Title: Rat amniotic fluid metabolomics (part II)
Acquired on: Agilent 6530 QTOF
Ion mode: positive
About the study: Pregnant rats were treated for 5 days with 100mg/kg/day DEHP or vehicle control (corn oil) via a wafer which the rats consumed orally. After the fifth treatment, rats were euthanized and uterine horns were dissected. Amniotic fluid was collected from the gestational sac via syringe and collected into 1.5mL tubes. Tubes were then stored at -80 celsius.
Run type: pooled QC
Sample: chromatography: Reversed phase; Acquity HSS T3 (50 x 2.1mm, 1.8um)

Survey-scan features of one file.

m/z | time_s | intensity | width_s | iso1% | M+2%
873.694 | 1719 | 4.5e3 | 51 | - | -
214.918 | 1720 | 5.6e3 | 148 | - | -
127.980 | 1720 | 5.5e3 | 18 | - | -
167.067 | 1722 | 5.6e3 | 8 | - | -
727.565 | 1722 | 1.8e4 | 10 | - | -
141.962 | 1723 | 8.0e3 | 148 | - | -
725.552 | 1723 | 5.6e3 | 17 | 58 | -
728.568 | 1724 | 9.4e3 | 9 | 34 | 11
743.560 | 1725 | 1.5e4 | 7 | 52 | -
825.695 | 1725 | 1.2e4 | 30 | - | -
919.743 | 1726 | 5.1e3 | 40 | 63 | -
875.951 | 1727 | 6.3e3 | 22 | - | -
896.990 | 1727 | 5.7e3 | 8 | - | -
725.742 | 1727 | 4.0e3 | 10 | - | -
127.966 | 1728 | 8.5e3 | 12 | - | -
821.885 | 1729 | 4.5e3 | 29 | - | -
826.923 | 1730 | 7.2e3 | 25 | 37 | -
185.127 | 1730 | 4.5e3 | 49 | - | -
960.004 | 1730 | 4.3e3 | 34 | 73 | -
127.982 | 1733 | 5.8e3 | 10 | - | -
127.958 | 1734 | 7.8e3 | 10 | - | -
935.996 | 1735 | 5.1e3 | 19 | 65 | -
188.993 | 1744 | 4.1e3 | 24 | - | -
685.718 | 1747 | 5.1e3 | 11 | 49 | -
613.610 | 1749 | 1.3e4 | 10 | 47 | 13
703.746 | 1753 | 5.9e3 | 12 | - | -
672.797 | 1754 | 1.8e4 | 9 | 48 | -
167.074 | 1755 | 6.3e3 | 16 | - | -
127.983 | 1758 | 5.5e3 | 4 | - | -
167.078 | 1763 | 5.4e3 | 12 | - | -
167.077 | 1771 | 5.5e3 | 5 | - | -
923.015 | 1772 | 1.1e4 | 51 | - | -
881.945 | 1773 | 6.3e3 | 27 | - | -
839.902 | 1775 | 6.8e3 | 23 | 61 | 23
727.754 | 1776 | 6.0e3 | 21 | 57 | 25
167.074 | 1777 | 5.8e3 | 11 | - | -
127.982 | 1780 | 5.4e3 | 15 | - | -
881.952 | 1786 | 4.2e3 | 5 | - | -
127.981 | 1792 | 5.5e3 | 7 | - | -
127.957 | 1795 | 7.4e3 | 8 | - | -
